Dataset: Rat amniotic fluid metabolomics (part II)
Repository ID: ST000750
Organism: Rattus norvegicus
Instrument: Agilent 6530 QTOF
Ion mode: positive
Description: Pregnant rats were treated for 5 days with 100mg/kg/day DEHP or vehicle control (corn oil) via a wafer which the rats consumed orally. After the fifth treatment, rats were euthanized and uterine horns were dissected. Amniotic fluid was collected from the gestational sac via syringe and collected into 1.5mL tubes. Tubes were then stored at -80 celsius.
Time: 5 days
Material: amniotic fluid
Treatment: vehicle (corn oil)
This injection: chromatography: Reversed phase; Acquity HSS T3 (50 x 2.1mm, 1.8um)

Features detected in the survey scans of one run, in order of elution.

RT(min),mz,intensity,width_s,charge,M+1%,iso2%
25.24,697.581,5.9e3,77,-,-,-
25.24,318.950,2.2e3,8,-,-,-
25.24,142.029,1.8e3,6,-,-,-
25.24,776.562,5.3e3,5,1,60,21
25.24,178.950,2.5e3,23,-,-,-
25.24,169.100,2.2e3,4,-,-,-
25.24,105.474,2.0e3,124,-,-,-
25.24,798.542,1.9e3,5,1,52,-
25.24,479.410,1.9e3,4,1,50,-
25.24,255.943,1.7e3,4,-,-,-
25.25,185.108,5.1e3,4,-,-,-
25.27,563.465,6.3e3,5,1,40,-
25.28,613.480,6.8e3,5,1,49,14
25.28,202.995,1.7e3,4,-,-,-
25.29,147.955,4.8e3,85,-,-,-
25.29,146.957,2.9e3,21,-,-,-
25.29,714.588,2.8e3,23,-,-,-
25.30,669.558,6.2e3,61,1,52,-
25.30,397.382,2.9e3,5,1,32,-
25.31,746.606,8.4e3,7,1,46,-
25.33,768.587,7.4e3,6,1,47,20
25.33,713.583,4.9e3,24,-,-,-
25.33,393.283,3.8e3,6,-,-,-
25.34,399.296,7.9e3,6,2,49,-
25.34,759.636,7.8e3,7,1,55,-
25.34,781.621,5.4e3,6,1,55,21
25.34,718.609,2.4e3,4,-,-,-
25.34,834.597,2.4e3,7,-,-,-
25.34,780.632,1.9e3,2,-,-,-
25.35,323.225,1.8e3,6,-,-,-
25.36,395.757,4.9e3,5,2,55,-
25.36,752.559,4.5e3,6,1,53,23
25.36,774.538,1.8e3,5,1,59,-
25.36,761.634,1.7e3,5,-,-,-
25.36,590.546,1.7e3,4,-,-,-
25.37,830.648,5.3e3,5,1,53,-
25.37,168.016,2.2e3,6,-,-,-
25.37,701.409,1.7e3,5,-,-,-
25.38,425.785,2.5e3,9,-,-,-
25.38,722.525,2.3e3,6,1,60,-
25.38,747.407,2.1e3,5,-,-,-
25.39,141.963,8.1e3,28,-,-,-
25.39,392.231,8.0e3,5,-,-,-
25.39,371.718,6.3e3,4,2,42,-
25.39,694.497,5.2e3,5,-,-,-
25.39,765.379,4.2e3,4,1,44,48
25.39,812.618,2.2e3,9,1,59,-
25.39,479.408,1.8e3,6,-,-,-
25.39,688.459,1.7e3,4,-,-,-
25.40,128.978,2.1e3,3,-,-,-
25.40,286.931,1.8e3,79,-,-,-
25.42,824.662,3.2e3,5,1,59,-
25.43,182.970,4.0e3,4,-,-,-
25.44,537.394,3.3e3,4,1,27,30
25.44,295.194,2.8e3,28,-,-,-
25.44,276.946,1.7e3,10,-,-,-
25.45,762.601,7.1e3,6,1,53,16
25.45,784.585,4.8e3,6,-,-,-
25.45,117.958,2.3e3,14,-,-,-
25.46,400.778,7.1e3,7,2,50,-
25.46,785.630,2.7e3,9,1,46,-
25.46,408.768,1.7e3,15,-,-,-
25.48,290.935,2.1e3,5,-,-,-
25.48,393.291,1.8e3,8,-,-,-
25.48,631.577,1.8e3,6,-,-,-
25.49,309.209,2.8e3,58,-,-,-
25.49,170.989,2.2e3,15,-,-,-
25.49,100.964,1.9e3,7,-,-,-
25.49,305.017,2.4e3,3,-,-,-
25.49,847.679,1.9e3,72,-,-,-
25.50,318.949,2.2e3,12,-,-,-
25.50,270.938,2.2e3,9,-,-,-
25.50,168.017,1.8e3,9,-,-,-
25.50,337.105,1.7e3,36,-,-,-
25.51,304.948,2.5e3,52,-,-,-
25.51,395.228,1.8e3,5,-,-,-
25.52,684.205,2.5e3,5,-,-,-
25.52,685.199,1.7e3,5,1,64,-
25.53,663.496,5.3e3,6,1,50,16
25.53,850.678,3.4e3,5,-,-,-
25.53,689.159,3.3e3,5,-,-,-
25.53,690.164,2.4e3,6,-,-,-
25.53,117.954,2.2e3,3,-,-,-
25.53,691.155,2.1e3,4,-,-,-
25.53,157.083,2.1e3,70,-,-,-
25.53,684.198,2.1e3,4,-,-,-
25.54,812.616,1.7e3,10,-,-,-
25.54,252.127,1.7e3,15,-,-,-
25.54,127.980,6.6e3,5,-,-,-
25.54,881.739,1.9e3,9,1,41,-
25.54,463.268,1.9e3,18,-,-,-
25.56,718.604,3.2e3,4,1,35,-
25.56,923.008,1.8e3,15,-,-,-
25.59,393.279,2.0e3,6,-,-,-
25.59,133.969,1.8e3,3,-,-,-
25.59,239.148,1.7e3,6,-,-,-
25.59,185.110,5.1e3,68,-,-,-
25.59,392.764,3.6e3,5,-,-,-
25.59,785.651,2.9e3,7,1,54,-
25.59,412.303,2.8e3,9,2,67,-
25.59,229.942,2.7e3,13,-,-,-
25.61,117.958,2.4e3,6,-,-,-
25.61,746.574,2.4e3,4,1,56,-
25.62,305.018,2.5e3,5,-,-,-
25.62,290.932,2.5e3,11,-,-,-
25.64,810.599,7.6e3,7,-,-,-
25.64,170.992,2.0e3,4,-,-,-
25.64,323.226,1.7e3,7,-,-,-
25.65,161.972,2.4e3,42,-,-,-
25.66,142.032,1.9e3,6,-,-,-
25.66,665.513,1.9e3,6,-,-,-
25.67,295.196,2.6e3,6,-,-,-
25.68,128.979,2.3e3,20,-,-,-
25.69,318.949,2.3e3,12,-,-,-
25.69,929.754,1.8e3,111,-,-,-
25.69,201.010,1.7e3,15,-,-,-
25.69,725.552,2.5e3,20,1,56,36
25.69,304.949,2.5e3,14,-,-,-
25.69,255.944,1.7e3,45,-,-,-
25.70,229.941,2.9e3,20,-,-,-
25.70,117.955,2.3e3,5,-,-,-
25.70,133.973,1.8e3,5,-,-,-
25.70,434.298,1.8e3,4,2,77,-
25.71,833.651,5.6e3,7,1,59,25
25.72,926.762,2.5e3,15,-,-,-
25.74,146.957,2.8e3,34,-,-,-
25.74,323.229,1.8e3,5,-,-,-
25.74,168.016,2.0e3,13,-,-,-
25.75,182.970,4.4e3,41,1,23,-
25.78,191.022,2.2e3,44,-,-,-
25.78,316.236,2.1e3,6,-,-,-
25.79,142.031,1.9e3,18,-,-,-
25.79,100.962,2.2e3,36,-,-,-
25.79,707.539,2.1e3,24,-,-,-
25.80,323.225,2.1e3,3,-,-,-
25.81,167.066,5.0e3,5,-,-,-
25.84,168.017,2.0e3,28,-,-,-
25.84,167.064,5.6e3,10,-,-,-
25.84,295.192,2.9e3,10,-,-,-
25.84,305.017,2.6e3,10,-,-,-
25.84,899.731,1.8e3,14,-,-,-
25.85,214.984,2.4e3,36,-,-,-
25.86,295.198,2.8e3,5,-,-,-
25.86,205.988,2.3e3,87,-,-,-
25.87,337.107,1.9e3,27,-,-,-
25.88,669.563,4.0e3,5,-,-,-
25.88,178.951,2.4e3,26,-,-,-
25.88,205.990,2.0e3,6,-,-,-
25.88,337.233,1.7e3,3,-,-,-
25.89,873.695,4.3e3,71,-,-,-
25.89,323.229,2.1e3,8,-,-,-
25.89,318.947,2.0e3,6,-,-,-
25.90,290.933,2.3e3,19,-,-,-
25.90,878.725,1.7e3,60,-,-,-
25.91,272.947,4.2e3,143,-,-,-
25.93,411.808,1.7e3,5,-,-,-
25.93,273.946,1.7e3,14,-,-,-
25.94,505.235,1.7e3,40,2,53,-
25.95,874.701,2.8e3,65,-,-,-
25.95,411.815,1.8e3,5,-,-,-
25.96,144.979,4.5e3,70,-,-,-
25.96,603.504,1.8e3,4,-,-,-
25.97,899.725,2.4e3,9,-,-,-
25.98,587.549,4.9e3,5,1,51,-
25.99,170.989,2.3e3,35,-,-,-
26.00,616.565,4.5e3,5,1,49,-
26.01,136.063,1.9e3,29,-,-,-
26.03,128.979,2.0e3,4,-,-,-
26.03,210.009,2.0e3,69,-,-,-
26.04,191.022,2.1e3,21,-,-,-
26.04,619.501,1.8e3,3,-,-,-
26.05,318.951,2.3e3,19,1,35,-
26.05,290.935,2.0e3,6,-,-,-
26.06,276.946,1.8e3,48,-,-,-
26.07,117.957,2.6e3,21,-,-,-
26.09,707.539,2.6e3,37,-,-,-
26.09,81.951,2.0e3,50,-,-,-
26.09,780.587,1.7e3,8,1,64,-
26.10,290.933,1.9e3,3,-,-,-
26.10,201.013,1.7e3,19,-,-,-
26.12,117.959,2.4e3,3,-,-,-
26.12,128.980,2.3e3,4,-,-,-
26.14,665.512,3.4e3,6,-,-,-
26.14,336.223,2.7e3,74,-,-,-
26.14,100.963,1.9e3,20,-,-,-
26.15,229.940,2.7e3,14,-,-,-
26.15,426.320,1.8e3,6,-,-,-
26.16,133.971,1.9e3,3,-,-,-
26.16,142.032,1.7e3,5,-,-,-
26.17,920.722,1.9e3,53,-,-,-
26.19,171.098,1.7e3,4,-,-,-
26.20,919.719,3.0e3,81,-,-,-
26.21,143.028,2.8e3,6,-,-,-
26.23,304.261,2.6e3,71,-,-,-
26.23,323.228,2.2e3,32,-,-,-
26.23,629.521,1.9e3,6,1,40,-
26.24,182.968,4.1e3,6,-,-,-
26.24,136.064,1.7e3,33,-,-,-
26.24,128.977,2.2e3,5,-,-,-
26.26,886.677,2.9e3,60,-,-,-
26.26,168.013,2.0e3,4,-,-,-
26.27,337.107,1.9e3,25,-,-,-
26.27,337.236,1.7e3,6,-,-,-
26.28,146.954,2.8e3,3,-,-,-
26.29,295.195,3.0e3,30,-,-,-
26.29,305.018,2.5e3,6,-,-,-
26.29,318.946,2.0e3,9,-,-,-
26.31,885.674,4.1e3,55,-,-,-
26.31,270.937,2.5e3,14,-,-,-
26.33,239.148,1.8e3,14,-,-,-
26.34,117.957,2.8e3,27,-,-,-
26.34,900.718,2.6e3,44,-,-,-
26.34,267.164,1.8e3,13,-,-,-
26.35,810.654,2.1e3,8,1,46,-
26.35,178.952,2.0e3,3,-,-,-
26.36,127.979,6.2e3,8,-,-,-
26.36,899.716,3.7e3,51,-,-,-
26.37,697.582,2.4e3,40,-,-,-
26.38,809.652,3.8e3,7,-,-,-
26.38,133.971,2.1e3,5,-,-,-
26.39,141.963,7.8e3,54,-,-,-
26.39,788.672,5.0e3,8,-,-,-
26.39,252.127,1.8e3,19,-,-,-
26.40,927.758,1.9e3,9,1,62,-
26.41,147.956,3.5e3,7,-,-,-
26.41,691.530,3.3e3,7,1,51,-
26.42,170.990,2.1e3,10,-,-,-
26.43,229.941,2.5e3,22,-,-,-
26.44,210.008,1.9e3,19,-,-,-
26.44,182.970,4.1e3,60,1,23,-
26.45,191.022,2.0e3,10,-,-,-
26.45,267.161,1.7e3,5,-,-,-
26.46,395.224,2.0e3,9,-,-,-
26.46,161.972,1.9e3,41,-,-,-
26.47,927.776,2.0e3,9,-,-,-
26.49,897.661,1.7e3,9,-,-,-
26.49,468.295,3.1e3,9,2,50,-
26.49,435.310,2.3e3,9,2,50,-
26.49,926.802,2.1e3,10,-,-,-
26.51,127.982,6.9e3,3,-,-,-
26.51,668.596,5.2e3,5,-,-,-
26.51,820.665,2.0e3,6,1,51,-
26.51,463.283,1.7e3,5,-,-,-
26.53,669.590,3.2e3,4,-,-,-
26.53,214.986,2.3e3,12,-,-,-
26.53,413.302,1.7e3,6,-,-,-
26.54,128.983,2.2e3,5,-,-,-
26.55,909.781,1.9e3,163,-,-,-
26.56,317.242,3.3e3,6,-,-,-
26.57,178.949,2.4e3,54,-,-,-
26.58,169.081,2.6e3,6,-,-,-
26.58,168.019,1.7e3,10,-,-,-
26.59,295.195,2.8e3,19,-,-,-
26.59,318.946,2.0e3,11,-,-,-
26.59,667.529,4.3e3,11,-,-,-
26.59,336.223,2.8e3,22,-,-,-
26.60,157.083,2.3e3,109,-,-,-
26.60,170.993,2.0e3,5,-,-,-
26.62,900.711,1.9e3,6,-,-,-
26.63,669.555,2.4e3,3,-,-,-
26.63,142.032,1.8e3,13,-,-,-
26.64,159.983,4.6e3,290,-,-,-
26.64,147.955,4.3e3,26,-,-,-
26.64,170.990,2.4e3,22,-,-,-
26.64,668.538,1.9e3,6,-,-,-
26.65,323.229,1.9e3,10,-,-,-
26.65,286.928,1.7e3,4,-,-,-
26.65,239.147,1.7e3,7,-,-,-
26.66,824.682,7.0e3,51,-,-,-
26.66,923.013,2.0e3,96,-,-,-
26.67,185.990,4.3e3,16,-,-,-
26.67,151.035,2.0e3,85,-,-,-
26.68,143.025,3.1e3,3,-,-,-
26.68,171.098,1.7e3,40,-,-,-
26.69,290.931,2.3e3,15,-,-,-
26.70,691.528,2.3e3,7,1,62,-
26.70,395.224,1.8e3,29,-,-,-
26.70,337.104,1.8e3,11,-,-,-
26.71,185.111,4.8e3,148,-,-,-
26.71,309.210,2.9e3,92,-,-,-
26.74,949.726,2.9e3,58,-,-,-
26.74,850.686,1.9e3,11,-,-,-
26.74,917.718,1.8e3,22,-,-,-
26.75,178.953,2.2e3,4,-,-,-
26.75,133.971,2.1e3,4,-,-,-
26.75,393.297,1.8e3,86,-,-,-
26.76,839.703,2.2e3,68,-,-,-
26.76,191.022,2.1e3,12,-,-,-
26.81,210.008,2.0e3,24,-,-,-
26.82,133.969,2.1e3,9,-,-,-
26.83,950.731,1.9e3,64,1,68,-
26.84,318.950,2.1e3,16,-,-,-
26.84,290.934,2.0e3,29,-,-,-
26.85,191.025,1.7e3,5,-,-,-
26.86,849.693,1.8e3,20,-,-,-
26.86,712.571,1.7e3,13,-,-,-
26.87,763.177,3.0e3,6,1,64,55
26.87,144.066,2.8e3,3,-,-,-
26.88,229.941,3.0e3,30,-,-,-
26.88,330.250,2.9e3,9,-,-,-
26.88,117.957,2.5e3,8,-,-,-
26.89,295.194,3.0e3,27,-,-,-
26.89,270.935,2.7e3,30,-,-,-
26.89,214.983,2.5e3,7,-,-,-
26.89,290.931,2.2e3,4,-,-,-
26.90,336.223,2.8e3,37,-,-,-
26.90,693.544,2.8e3,9,1,54,-
26.90,128.979,2.5e3,8,-,-,-
26.90,161.974,1.9e3,8,-,-,-
26.90,168.016,1.8e3,25,-,-,-
26.91,342.248,1.7e3,5,-,-,-
26.94,337.237,1.8e3,28,-,-,-
26.95,100.962,2.0e3,55,-,-,-
26.95,239.150,1.8e3,20,-,-,-
26.98,144.065,2.8e3,8,-,-,-
27.00,712.570,2.1e3,18,-,-,-
27.01,852.712,2.7e3,83,-,-,-
27.01,117.957,2.5e3,26,-,-,-
27.02,205.985,2.0e3,6,-,-,-
27.02,393.295,1.9e3,8,-,-,-
27.02,286.928,1.7e3,13,-,-,-
27.03,420.319,3.5e3,10,1,32,-
27.04,711.566,3.5e3,40,-,-,-
27.04,801.688,1.9e3,6,-,-,-
27.04,158.996,3.0e3,179,-,-,-
27.04,801.680,2.1e3,7,1,49,-
27.04,337.105,2.0e3,20,-,-,-
27.04,168.015,1.9e3,6,-,-,-
27.05,318.947,2.1e3,25,-,-,-
27.05,815.699,1.8e3,10,1,55,-
27.07,427.327,2.8e3,7,1,27,-
27.07,112.006,2.5e3,351,-,-,-
27.08,182.971,3.7e3,23,-,-,-
27.09,827.704,2.6e3,84,-,-,-
27.09,128.982,2.4e3,6,-,-,-
27.09,170.990,2.1e3,5,-,-,-
27.11,304.950,1.9e3,5,-,-,-
27.11,142.031,1.8e3,21,-,-,-
27.12,270.935,2.4e3,14,-,-,-
27.12,693.541,1.7e3,10,-,-,-
27.14,147.955,3.9e3,29,-,-,-
27.14,323.229,2.3e3,47,-,-,-
27.15,127.980,6.5e3,7,-,-,-
27.16,144.978,4.2e3,9,-,-,-
27.16,323.224,2.4e3,5,-,-,-
27.16,849.697,2.0e3,44,-,-,-
27.16,947.710,1.8e3,33,-,-,-
27.17,128.980,2.4e3,9,-,-,-
27.17,214.985,2.4e3,31,-,-,-
27.17,191.022,1.9e3,34,-,-,-
27.17,255.944,1.8e3,84,-,-,-
27.19,425.827,1.8e3,7,-,-,-
27.19,151.035,1.7e3,50,-,-,-
27.21,144.065,2.8e3,10,-,-,-
27.21,133.970,2.0e3,4,-,-,-
27.21,286.932,1.8e3,17,-,-,-
27.22,211.933,5.3e3,179,-,-,-
27.24,171.099,1.7e3,25,-,-,-
27.26,272.948,3.9e3,31,-,-,-
27.26,305.018,2.6e3,4,-,-,-
27.26,168.015,2.4e3,38,-,-,-
27.26,395.226,1.8e3,15,-,-,-
27.28,143.029,3.0e3,20,-,-,-
27.28,239.151,2.0e3,8,-,-,-
27.28,214.983,1.7e3,8,-,-,-
27.29,337.234,1.8e3,7,-,-,-
27.29,170.993,1.8e3,7,-,-,-
27.30,853.720,1.7e3,15,1,47,-
27.31,309.208,2.9e3,18,-,-,-
27.31,615.582,2.1e3,7,1,54,-
27.31,136.063,1.7e3,10,-,-,-
27.32,127.980,6.2e3,4,-,-,-
27.33,214.987,2.2e3,5,-,-,-
27.34,644.595,6.3e3,7,1,53,18
27.34,670.561,2.2e3,16,-,-,-
27.34,161.973,1.8e3,8,-,-,-
27.34,337.107,2.1e3,37,-,-,-
27.35,286.927,1.7e3,5,-,-,-
27.36,128.983,2.6e3,15,-,-,-
27.38,210.009,1.9e3,42,-,-,-
27.39,923.018,1.7e3,4,-,-,-
27.44,295.194,3.0e3,22,-,-,-
27.44,309.212,2.6e3,10,-,-,-
27.45,270.935,2.9e3,48,-,-,-
27.45,133.969,2.0e3,5,-,-,-
27.46,191.022,2.0e3,20,-,-,-
27.47,147.979,1.9e3,4,-,-,-
27.48,927.752,1.7e3,3,-,-,-
27.49,323.226,2.1e3,6,-,-,-
27.49,170.989,2.1e3,17,-,-,-
27.49,171.098,1.8e3,6,-,-,-
27.50,127.981,6.3e3,12,-,-,-
27.50,144.979,4.4e3,25,-,-,-
27.50,305.017,2.5e3,10,-,-,-
27.50,178.949,2.0e3,5,-,-,-
27.50,142.032,1.8e3,5,-,-,-
27.51,318.949,1.7e3,11,-,-,-
27.52,897.717,1.7e3,37,-,-,-
27.53,147.955,3.7e3,14,-,-,-
27.53,182.972,3.6e3,13,-,-,-
